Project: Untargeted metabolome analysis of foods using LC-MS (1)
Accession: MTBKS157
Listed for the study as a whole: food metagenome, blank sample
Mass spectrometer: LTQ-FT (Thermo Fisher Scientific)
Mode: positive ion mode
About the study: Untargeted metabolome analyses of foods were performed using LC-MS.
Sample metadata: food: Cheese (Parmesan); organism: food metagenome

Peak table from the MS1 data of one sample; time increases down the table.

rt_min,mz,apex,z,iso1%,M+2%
39.87,976.554,2.9e6,-,-,-
39.87,975.697,2.8e6,-,-,-
39.87,759.766,2.7e6,-,-,-
39.87,1138.982,1.5e6,-,-,-
39.90,975.981,9.2e6,-,-,-
39.90,759.431,7.8e6,-,-,-
39.90,854.360,6.9e6,-,-,-
39.90,853.985,5.6e6,2,99,-
39.90,683.589,5.1e6,-,-,-
39.90,759.654,4.4e6,-,-,-
39.92,976.124,9.0e6,1,1,-
39.92,976.267,8.0e6,-,-,-
39.92,975.839,6.7e6,-,-,-
39.92,976.410,4.9e6,-,-,-
39.92,683.789,2.8e6,-,-,-
39.92,683.389,2.6e6,2,65,-
39.92,621.536,2.6e6,-,-,-
39.92,853.860,2.6e6,-,-,-
39.92,1138.481,2.4e6,-,-,-
39.92,759.099,2.1e6,-,-,-
39.95,683.489,4.5e6,-,-,-
39.95,683.689,4.3e6,-,-,-
39.95,621.628,1.7e6,-,-,-
39.98,543.294,3.3e6,1,21,-
40.17,643.012,5.1e6,3,102,-
40.32,915.658,1.7e6,-,-,-
40.35,915.324,2.2e6,1,7,-
40.35,784.564,1.6e6,1,8,-
40.37,784.850,2.7e6,-,-,-
40.37,784.707,2.3e6,-,-,-
40.37,784.993,1.9e6,-,-,-
40.98,615.185,1.8e6,-,-,-
40.98,615.018,1.7e6,3,66,-
40.98,738.021,1.6e6,-,-,-
41.27,680.707,1.7e6,3,106,-
41.56,819.459,2.8e6,3,77,-
41.56,819.293,2.0e6,3,131,-
41.59,702.538,2.0e6,-,-,-
41.59,702.681,2.0e6,-,-,-
41.70,830.105,1.9e6,1,45,-
41.72,1244.782,2.1e6,-,-,-
41.72,766.482,1.7e6,1,12,-
41.75,1244.656,2.0e6,-,-,-
41.75,996.025,1.8e6,-,-,-
41.75,996.126,1.7e6,-,-,-
41.77,830.189,2.1e6,-,-,-
41.80,546.774,3.7e6,2,43,-
41.80,1106.362,1.5e6,-,-,-
42.07,707.564,6.9e6,3,110,-
42.07,606.771,4.1e6,-,-,-
42.07,606.914,3.4e6,-,-,-
42.07,849.278,3.2e6,-,-,-
42.07,707.398,2.8e6,1,36,-
42.07,607.057,1.9e6,-,-,-
42.09,707.731,8.9e6,-,-,-
42.09,708.066,5.2e6,-,-,-
42.09,849.077,4.9e6,1,5,-
42.09,848.877,3.3e6,1,12,-
42.09,606.628,2.6e6,-,-,-
42.09,849.478,2.0e6,-,-,-
42.12,743.083,8.0e6,3,133,-
42.12,891.900,4.2e6,-,-,-
42.12,637.215,3.7e6,-,-,-
42.12,637.072,3.6e6,-,-,-
42.15,743.249,1.1e7,1,2,-
42.15,743.584,6.4e6,-,-,-
42.15,891.700,4.4e6,1,6,-
42.15,891.500,3.7e6,1,14,-
42.15,742.916,3.0e6,1,34,-
42.15,892.101,2.5e6,-,-,-
42.15,637.502,2.4e6,-,-,-
42.18,637.359,3.7e6,-,-,-
42.26,1213.128,2.3e6,-,-,-
42.28,1212.926,4.0e6,-,-,-
42.28,1212.728,3.3e6,-,-,-
42.28,1212.526,2.4e6,2,122,-
42.31,1212.827,3.5e6,-,-,-
42.31,1347.034,2.4e6,-,-,-
42.31,1010.855,1.9e6,-,-,-
42.33,1102.569,3.7e6,-,-,-
42.33,1102.660,3.5e6,-,-,-
42.33,1212.627,3.2e6,1,12,-
42.33,1102.751,2.7e6,-,-,-
42.33,1102.842,2.5e6,-,-,-
42.33,1102.478,2.3e6,1,9,-
42.33,1102.933,1.8e6,-,-,-
42.33,1212.423,1.6e6,1,30,-
42.36,1102.386,1.7e6,1,21,-
42.36,1103.024,1.5e6,-,-,-
42.38,1347.363,8.2e6,1,4,-
42.38,1347.583,7.2e6,-,-,-
42.38,1347.253,6.2e6,-,-,-
42.38,1347.694,6.0e6,1,3,-
42.38,1347.143,4.1e6,3,192,-
42.38,1347.916,2.7e6,1,15,-
42.45,1348.028,2.2e6,1,10,-
42.64,592.999,3.9e6,-,-,-
42.64,592.832,3.1e6,3,76,-
42.67,711.396,1.2e7,1,2,-
42.67,711.196,1.1e7,1,4,-
42.67,711.597,8.0e6,-,-,-
42.67,710.997,4.2e6,1,43,-
42.67,888.997,4.0e6,1,6,-
42.67,711.799,3.8e6,-,-,-
42.67,888.746,3.5e6,2,77,-
42.67,592.665,1.6e6,1,10,-
42.72,783.604,7.7e6,3,76,-
42.72,940.528,1.6e6,-,-,-
42.75,783.438,5.9e6,3,132,-
42.75,671.805,3.7e6,-,-,-
42.75,940.126,2.5e6,1,8,-
42.75,940.327,2.3e6,-,-,-
42.78,671.948,4.1e6,-,-,-
42.78,671.662,2.4e6,-,-,-
42.78,672.091,2.1e6,-,-,-
42.78,783.272,1.7e6,1,78,-
42.78,939.925,1.6e6,1,22,-
42.86,839.955,2.9e6,2,93,-
42.89,566.517,2.0e6,-,-,-
43.05,511.806,3.4e6,2,50,-
43.21,610.753,2.1e6,-,-,-
43.21,610.954,1.6e6,-,-,-
43.30,798.050,7.4e6,-,-,-
43.33,664.873,2.1e7,-,-,-
43.33,797.648,1.6e7,1,3,-
43.33,664.707,1.6e7,3,102,-
43.33,797.849,1.3e7,1,3,-
43.33,797.448,1.2e7,1,11,-
43.33,665.208,1.0e7,-,-,-
43.33,664.541,6.3e6,1,27,-
43.33,996.811,5.9e6,1,7,-
43.33,996.561,5.1e6,2,97,-
43.33,797.249,4.8e6,1,76,-
43.33,997.313,2.5e6,-,-,-
43.33,570.180,2.3e6,-,-,-
43.33,569.894,1.8e6,-,-,-
43.33,996.311,1.7e6,-,-,-
43.38,570.037,1.9e6,-,-,-
43.41,765.997,1.9e6,-,-,-
43.41,766.283,1.7e6,-,-,-
43.44,766.140,2.6e6,-,-,-
43.44,893.495,2.4e6,3,101,-
43.44,893.329,1.7e6,3,170,-
43.73,1122.328,2.5e6,-,-,-
43.73,1122.471,2.0e6,-,-,-
43.73,728.066,1.7e6,3,120,-
43.73,546.552,1.6e6,-,-,-
44.06,613.343,4.7e6,1,2,-
44.06,613.093,3.3e6,2,83,-
44.32,621.849,2.9e6,-,-,-
44.32,621.598,1.8e6,2,111,-
44.45,806.408,3.4e7,1,42,9
44.45,403.708,1.6e6,2,39,-
44.70,924.152,2.4e6,3,84,-
44.78,703.387,2.7e6,-,-,-
44.78,703.187,1.8e6,1,7,-
44.78,703.588,1.6e6,-,-,-
44.81,745.810,2.3e6,1,9,-
44.81,746.010,2.1e6,-,-,-
44.81,1022.703,1.7e6,-,-,-
44.86,760.224,1.2e7,1,56,-
44.86,978.113,3.1e6,1,7,-
44.86,978.314,2.8e6,-,-,-
44.86,977.913,2.3e6,1,28,-
44.86,978.515,2.2e6,-,-,-
44.89,760.623,3.3e7,1,2,-
44.89,760.423,2.9e7,1,8,-
44.89,760.824,2.6e7,1,1,-
44.89,761.025,1.4e7,-,-,-
44.89,950.530,1.3e7,1,4,-
44.89,950.280,1.1e7,2,89,-
44.89,634.022,8.8e6,-,-,-
44.89,633.855,8.1e6,3,85,-
44.89,950.031,3.9e6,-,-,-
44.89,634.357,3.8e6,-,-,-
44.89,633.689,3.1e6,1,17,-
44.92,951.033,5.2e6,-,-,-
44.92,955.507,1.6e6,-,-,-
44.95,955.306,1.5e6,-,-,-
45.15,1019.163,3.2e6,1,7,-
45.15,1019.564,1.7e6,-,-,-
45.17,1018.963,2.5e6,1,17,-
45.17,1019.364,2.1e6,-,-,-
45.20,1064.393,2.1e6,-,-,-
45.20,1100.584,2.0e6,1,51,17
45.23,1063.992,2.0e6,-,-,-
45.23,1064.191,1.9e6,-,-,-
45.26,886.828,2.2e6,3,85,-
45.26,965.372,1.8e6,-,-,-
45.29,946.795,4.6e6,-,-,-
45.29,946.937,4.2e6,-,-,-
45.29,947.081,3.5e6,-,-,-
45.29,946.651,3.4e6,1,10,-
45.29,794.436,2.6e6,-,-,-
45.29,794.235,2.5e6,-,-,-
45.29,794.637,2.1e6,-,-,-
45.32,1104.426,5.2e6,1,5,-
45.32,1104.760,3.6e6,-,-,-
45.32,1104.260,3.1e6,3,154,-
45.32,947.224,2.2e6,-,-,-
